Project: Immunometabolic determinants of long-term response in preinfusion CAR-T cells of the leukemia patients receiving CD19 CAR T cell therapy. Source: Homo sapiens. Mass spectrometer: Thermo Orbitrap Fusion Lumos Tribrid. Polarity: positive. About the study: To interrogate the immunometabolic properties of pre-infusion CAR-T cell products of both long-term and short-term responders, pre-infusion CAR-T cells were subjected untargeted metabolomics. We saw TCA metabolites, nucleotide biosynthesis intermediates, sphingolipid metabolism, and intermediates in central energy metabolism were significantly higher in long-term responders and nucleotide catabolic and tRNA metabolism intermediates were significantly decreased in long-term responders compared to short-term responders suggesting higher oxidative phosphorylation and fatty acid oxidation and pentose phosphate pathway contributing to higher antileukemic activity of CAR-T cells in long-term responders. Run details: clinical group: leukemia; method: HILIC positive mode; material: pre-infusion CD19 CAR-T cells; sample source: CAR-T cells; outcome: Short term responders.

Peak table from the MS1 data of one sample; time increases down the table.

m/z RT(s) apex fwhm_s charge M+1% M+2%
339.097 554 2.4e5 3 - - -
345.988 554 2.4e5 16 - - -
242.642 554 2.2e5 4 - - -
305.028 554 2.1e5 12 - - -
361.079 554 1.6e5 4 - - -
184.063 554 1.3e5 2 - - -
164.008 554 8.4e5 24 - - -
222.001 554 1.1e5 14 - - -
401.918 554 9.4e4 12 - - -
185.990 555 2.0e5 10 - - -
322.078 555 1.7e5 7 - - -
393.900 555 1.0e5 14 - - -
430.862 555 1.0e5 9 - - -
280.964 556 2.5e5 12 - - -
283.967 556 1.7e5 10 - - -
294.006 556 9.2e4 49 - - -
302.946 556 2.0e5 11 - - -
324.007 556 1.7e5 14 - - -
325.093 556 1.5e5 17 - - -
303.048 556 9.7e4 8 - - -
428.037 557 7.2e5 21 1 15 -
299.085 557 1.4e5 4 - - -
178.283 557 1.3e5 6 - - -
342.017 557 1.1e5 19 - - -
83.060 558 5.0e5 7 - - -
111.055 558 3.1e5 26 - - -
97.028 558 3.0e5 3 - - -
212.043 558 1.4e5 5 - - -
86.096 558 1.4e5 26 - - -
589.044 559 6.8e5 4 1 18 -
567.062 559 1.2e5 4 - - -
426.991 559 7.5e5 4 1 9 -
422.036 559 4.8e5 5 1 10 -
304.023 559 2.6e5 6 - - -
611.026 559 2.1e5 4 - - -
546.029 559 1.8e5 4 - - -
708.081 559 1.7e5 4 - - -
366.053 559 1.0e5 15 - - -
262.888 559 1.0e5 4 - - -
750.127 559 9.3e4 5 - - -
130.159 560 8.7e5 43 - - -
283.958 560 1.7e5 6 - - -
184.065 560 2.6e5 20 - - -
142.939 560 2.6e5 5 - - -
326.005 560 2.1e5 7 - - -
262.151 560 1.1e5 11 - - -
450.019 560 1.1e5 26 - - -
180.088 560 9.7e4 3 - - -
464.081 561 3.3e5 6 1 16 -
286.087 561 1.9e5 17 - - -
263.088 561 1.6e5 4 - - -
356.076 561 4.5e5 3 1 12 -
261.037 561 1.3e5 5 - - -
378.058 561 1.2e5 3 - - -
444.032 562 4.6e5 4 - - -
185.071 562 1.1e5 8 - - -
590.089 562 1.4e5 3 - - -
124.052 563 6.7e5 34 - - -
333.058 563 1.5e5 5 - - -
83.060 564 4.9e5 2 - - -
249.072 565 1.4e5 4 - - -
74.096 565 9.8e5 8 - - -
340.081 565 4.6e5 3 - - -
184.081 565 2.0e5 17 - - -
355.074 565 1.8e5 10 - - -
102.091 565 1.7e5 33 - - -
298.097 565 1.0e5 9 - - -
185.071 565 9.8e4 12 - - -
362.063 565 9.2e4 4 - - -
399.145 566 1.0e6 10 1 18 3
291.130 566 6.9e5 4 1 9 -
123.055 566 5.7e5 29 - - -
367.139 566 3.4e5 17 1 13 -
184.083 566 2.6e5 22 - - -
350.858 566 1.1e5 22 - - -
395.071 566 1.1e5 11 - - -
313.112 566 1.1e5 4 - - -
388.035 566 1.0e5 19 - - -
304.032 566 2.9e5 19 - - -
298.053 566 2.3e5 7 - - -
324.928 566 2.1e5 21 - - -
347.074 566 1.8e5 15 - - -
241.031 566 1.1e5 8 - - -
389.121 566 1.1e5 12 - - -
293.908 567 2.8e5 34 - - -
184.066 567 2.2e5 10 - - -
250.093 567 1.5e5 12 - - -
83.060 567 4.6e5 14 - - -
124.052 568 6.7e5 4 - - -
326.014 569 3.2e5 17 - - -
378.045 569 2.0e5 6 - - -
238.953 569 1.1e5 35 - - -
406.146 571 1.6e5 3 - - -
628.066 571 9.5e4 3 - - -
444.032 572 4.3e5 4 - - -
606.084 572 2.7e5 3 - - -
87.092 572 4.9e5 10 - - -
640.045 573 2.3e5 5 1 17 -
74.096 574 9.0e5 8 - - -
427.095 576 3.6e5 4 1 14 15
236.957 576 3.1e5 36 - - -
404.026 576 1.1e5 15 - - -
262.907 577 3.2e5 19 - - -
202.000 577 1.6e5 62 - - -
484.116 577 1.6e5 4 - - -
124.052 577 7.5e5 11 - - -
332.885 578 2.3e5 17 - - -
104.992 578 1.4e5 83 - - -
430.862 578 1.3e5 20 - - -
256.890 578 9.2e4 11 - - -
405.010 578 4.0e5 4 - - -
598.068 578 1.3e5 4 - - -
603.023 578 1.0e5 3 - - -
142.948 579 6.0e5 21 - - -
275.935 579 4.2e5 22 - - -
218.984 579 3.3e5 28 - - -
452.844 579 1.0e5 8 - - -
354.867 579 1.6e5 17 - - -
394.087 580 2.7e5 7 - - -
613.159 580 1.8e5 4 - - -
218.934 580 8.9e4 18 - - -
87.092 581 5.5e5 9 - - -
177.958 581 1.1e5 30 - - -
436.866 581 1.6e5 9 - - -
195.968 581 1.5e5 22 - - -
458.848 581 1.1e5 5 - - -
74.096 582 9.2e5 5 - - -
414.884 582 3.9e5 28 1 17 -
457.927 582 1.0e5 11 - - -
357.934 583 5.4e5 28 - - -
379.916 583 2.4e5 36 1 19 -
334.918 583 1.5e5 28 - - -
137.071 583 1.2e5 62 - - -
124.052 583 8.2e5 6 - - -
123.055 583 7.0e5 19 - - -
115.087 584 7.9e5 37 - - -
220.967 584 1.7e5 32 - - -
302.999 584 1.3e5 22 - - -
224.017 584 1.2e5 21 - - -
358.935 584 9.2e4 13 - - -
277.968 585 3.7e5 22 - - -
316.907 585 2.5e5 32 - - -
319.969 585 2.2e5 19 - - -
261.955 585 2.0e5 25 - - -
165.058 585 1.2e5 7 - - -
266.064 585 1.7e5 9 - - -
267.048 586 2.4e5 15 - - -
165.042 586 9.9e4 6 - - -
247.004 586 2.6e5 22 - - -
301.983 586 2.3e5 19 - - -
221.017 586 1.5e5 21 - - -
383.975 586 1.2e5 18 - - -
305.989 586 1.2e5 16 - - -
284.047 587 9.6e5 13 1 30 25
183.062 587 9.2e5 19 - - -
74.096 587 8.0e5 7 - - -
322.003 587 4.1e5 16 1 26 -
299.986 587 4.0e5 20 - - -
243.983 587 3.9e5 28 - - -
138.027 587 3.5e5 7 1 14 18
160.045 587 3.4e5 19 - - -
307.013 587 3.0e5 15 - - -
263.028 587 1.2e5 20 - - -
348.039 587 9.5e4 7 - - -
345.018 587 6.0e5 16 1 32 29
282.014 587 4.7e5 14 1 21 14
281.939 587 3.9e5 34 1 16 15
123.040 587 3.1e5 19 - - -
420.930 587 2.9e5 20 1 35 35
300.984 587 2.8e5 26 - - -
341.948 587 2.0e5 18 1 32 24
344.968 587 1.8e5 17 1 37 37
282.988 587 1.6e5 27 - - -
185.059 587 1.4e5 17 - - -
161.980 587 1.2e5 22 - - -
196.004 587 1.2e5 138 - - -
337.942 587 1.1e5 27 - - -
382.924 587 9.1e4 20 - - -
325.023 588 1.2e5 10 - - -
384.972 588 9.9e4 19 - - -
161.029 588 9.4e4 19 - - -
479.065 588 9.3e4 20 - - -
397.914 588 9.9e4 19 - - -
202.056 589 5.4e5 18 - - -
382.974 589 4.1e5 18 - - -
179.991 589 2.6e5 22 - - -
165.001 589 2.3e5 22 - - -
167.055 589 2.1e5 19 - - -
359.958 589 1.9e5 17 - - -
324.000 589 1.2e5 16 - - -
368.033 589 1.1e5 12 - - -
308.014 589 1.1e5 10 - - -
303.992 590 4.5e5 17 - - -
126.022 590 4.3e5 19 - - -
186.043 590 3.9e5 19 - - -
240.012 590 3.7e5 23 - - -
304.993 590 1.6e5 13 - - -
143.038 590 1.6e5 15 - - -
324.015 590 1.4e5 22 - - -
125.028 590 1.2e5 19 - - -
82.537 590 8.9e4 11 - - -
87.092 590 5.4e5 9 - - -
477.880 590 1.6e5 20 - - -
198.985 590 9.2e4 21 - - -
166.055 591 3.5e5 20 - - -
178.284 591 9.8e4 17 - - -
138.027 591 3.1e5 12 - - -
223.999 593 4.7e5 21 - - -
202.957 593 1.2e5 22 - - -
74.096 593 8.3e5 4 - - -
260.958 593 1.8e5 25 - - -
124.052 594 8.2e5 2 - - -
123.055 594 7.3e5 3 - - -
279.050 594 1.2e5 25 - - -
338.889 595 1.4e5 37 - - -
123.055 597 6.8e5 3 - - -
101.107 598 2.3e5 169 - - -
360.871 600 1.0e5 50 - - -
87.092 601 6.0e5 6 - - -
123.055 602 7.6e5 5 - - -
111.055 603 2.9e5 24 - - -
127.087 603 3.7e5 101 - - -
96.044 604 4.1e5 5 - - -
123.055 605 7.2e5 3 - - -
87.092 605 5.5e5 4 - - -
322.916 605 1.2e5 35 - - -
74.096 606 7.0e5 3 - - -
123.055 607 7.8e5 2 - - -
123.055 609 8.8e5 3 - - -
371.101 610 1.4e5 190 - - -
122.096 611 9.3e5 94 - - -
96.044 611 3.8e5 8 - - -
74.096 611 7.2e5 4 - - -
83.060 611 4.2e5 30 - - -
98.071 612 9.7e4 3 - - -
74.096 613 6.8e5 6 - - -
87.092 613 6.0e5 10 - - -
337.172 613 1.2e5 36 - - -
129.102 615 3.7e5 109 - - -
87.092 619 5.4e5 4 - - -
74.096 620 6.7e5 12 - - -
96.044 620 3.7e5 8 1 9 -
127.087 620 3.5e5 6 - - -
96.044 627 3.8e5 7 - - -
137.071 628 1.2e5 39 - - -
87.092 629 6.2e5 11 - - -
163.133 629 1.1e5 117 - - -
90.091 630 4.3e5 77 - - -
96.044 630 4.0e5 5 - - -
111.055 630 2.9e5 34 - - -
127.087 630 3.2e5 6 - - -
123.055 631 9.5e5 27 - - -
98.071 634 1.2e5 3 - - -
87.092 635 6.3e5 3 - - -
74.096 638 5.8e5 3 - - -
165.965 638 1.2e5 71 - - -
87.092 638 6.5e5 5 - - -
204.995 639 1.5e5 75 - - -
200.997 639 9.4e5 153 - - -
111.055 640 3.1e5 4 - - -
137.071 640 1.2e5 6 - - -
96.044 641 3.8e5 8 - - -
159.970 641 2.1e5 143 - - -
141.983 643 1.7e5 133 - - -
202.994 643 1.4e5 139 - - -
163.968 644 1.9e5 76 - - -
177.981 644 9.7e4 96 - - -
331.002 645 1.1e5 118 - - -
175.985 646 2.3e5 150 - - -
87.092 647 7.5e5 7 - - -
90.091 647 4.8e5 18 - - -
96.044 647 4.5e5 7 - - -
327.008 647 3.4e5 160 - - -
262.907 647 1.9e5 64 - - -
74.096 647 6.3e5 8 - - -
157.975 648 4.9e5 152 - - -
139.988 649 3.9e5 151 - - -
83.060 650 4.6e5 15 - - -
111.055 650 3.3e5 10 - - -
87.092 652 7.6e5 5 - - -
74.096 652 6.4e5 4 1 5 -
175.001 653 1.2e5 105 - - -
74.096 654 5.9e5 2 - - -
96.044 655 4.8e5 7 - - -
74.096 656 6.3e5 11 - - -
87.092 658 9.2e5 8 - - -
90.091 658 5.5e5 9 - - -
98.071 658 3.4e5 3 - - -
113.071 661 4.4e5 126 - - -
124.087 661 1.9e5 3 - - -
154.977 661 1.7e5 134 - - -
83.060 662 4.9e5 4 - - -
536.165 662 6.2e5 476 - - -
96.044 663 5.6e5 5 - - -
137.065 663 3.5e5 117 - - -
128.071 663 1.1e5 85 - - -
90.091 665 5.9e5 8 - - -
96.044 665 5.8e5 5 - - -
83.060 665 5.2e5 6 - - -
125.071 665 3.7e5 69 - - -
332.885 666 1.3e5 72 - - -
113.071 667 4.9e5 4 - - -
100.076 667 3.8e5 140 - - -
125.036 667 2.1e5 62 - - -
137.071 667 1.7e5 34 - - -
139.087 667 1.3e5 72 - - -
171.076 667 1.2e5 109 - - -
74.096 668 6.1e5 2 1 5 -
199.108 669 9.2e4 82 - - -
129.102 670 5.4e5 46 - - -
96.044 671 5.9e5 3 - - -
126.055 672 5.1e5 63 - - -
72.044 672 2.2e5 89 - - -
109.076 672 1.9e5 61 - - -
141.102 672 1.4e5 51 - - -
175.108 672 1.3e5 66 - - -
159.149 672 1.1e5 51 - - -
113.071 673 5.2e5 13 - - -
100.076 673 3.9e5 8 - - -
173.092 673 1.4e5 46 - - -
275.935 673 4.5e5 53 - - -
90.091 674 6.5e5 3 - - -
83.060 674 5.6e5 6 - - -
218.984 676 6.3e5 42 - - -
83.060 676 5.4e5 2 - - -
199.039 676 1.2e5 36 - - -
112.076 676 1.1e5 62 - - -
117.066 676 1.0e5 53 - - -
200.023 677 1.0e6 41 - - -
74.096 677 6.9e5 6 1 5 -
126.136 677 3.9e5 128 - - -
187.108 677 3.4e5 71 - - -
132.121 677 2.9e5 54 - - -
195.968 677 2.3e5 42 - - -
185.092 677 2.2e5 87 - - -
354.867 677 1.4e5 73 - - -
116.986 677 1.0e5 33 - - -
98.071 677 5.0e5 7 - - -
160.116 677 2.4e5 51 - - -
315.964 677 1.1e5 38 - - -
136.076 678 9.4e4 63 - - -
129.102 678 5.9e5 4 - - -
125.071 678 4.2e5 35 - - -
161.092 678 1.3e5 75 - - -
110.060 679 2.5e5 77 - - -
89.071 679 1.2e5 68 - - -
135.055 679 9.8e4 56 - - -
329.005 680 3.0e5 157 - - -
177.958 680 2.5e5 44 - - -
88.076 680 2.3e5 88 - - -
256.890 680 1.5e5 62 - - -
187.144 680 1.2e5 62 - - -
74.096 681 5.9e5 2 - - -
100.076 681 4.0e5 15 - - -
131.081 681 1.7e5 74 - - -
154.005 681 1.2e5 44 - - -
129.102 682 6.3e5 7 - - -
114.055 682 1.8e5 86 - - -
124.087 682 1.8e5 6 - - -
112.978 682 1.1e5 36 - - -
99.092 682 1.0e5 56 - - -
96.044 682 7.1e5 11 1 7 -
83.060 682 5.9e5 13 - - -
201.123 682 4.9e5 67 - - -
101.107 682 3.9e5 59 - - -
141.005 682 1.9e5 40 - - -
335.947 682 1.2e5 31 - - -
120.056 682 9.9e4 76 - - -
96.056 682 9.3e4 36 - - -
151.097 683 2.5e5 73 - - -
132.102 683 2.4e5 74 - - -
140.082 683 1.3e5 55 - - -
111.092 683 1.2e5 57 - - -
153.066 683 1.1e5 91 - - -
98.071 683 9.7e5 3 - - -
189.123 684 1.5e5 64 - - -
253.951 684 1.4e5 41 - - -
119.060 684 1.2e5 52 - - -
202.107 684 9.0e4 50 - - -
85.076 685 1.8e5 44 - - -
182.032 685 1.8e5 37 - - -
94.065 685 1.1e5 50 - - -
145.097 685 6.6e5 68 - - -
145.134 685 6.3e5 61 - - -
297.991 685 3.2e5 29 1 13 -
157.097 685 2.8e5 78 - - -
126.066 685 1.3e5 80 - - -
237.979 686 3.8e5 42 - - -
115.123 686 1.4e5 65 - - -
167.081 686 1.2e5 58 - - -
96.044 686 6.5e5 6 - - -
103.087 686 1.6e5 60 - - -
169.097 686 1.6e5 78 - - -
144.066 686 9.7e4 63 - - -
234.957 687 1.4e5 46 - - -
102.055 687 1.3e5 55 - - -
95.018 687 9.4e4 58 - - -
256.965 687 9.0e4 32 - - -
90.091 687 7.3e5 16 1 6 -
113.071 687 5.1e5 8 - - -
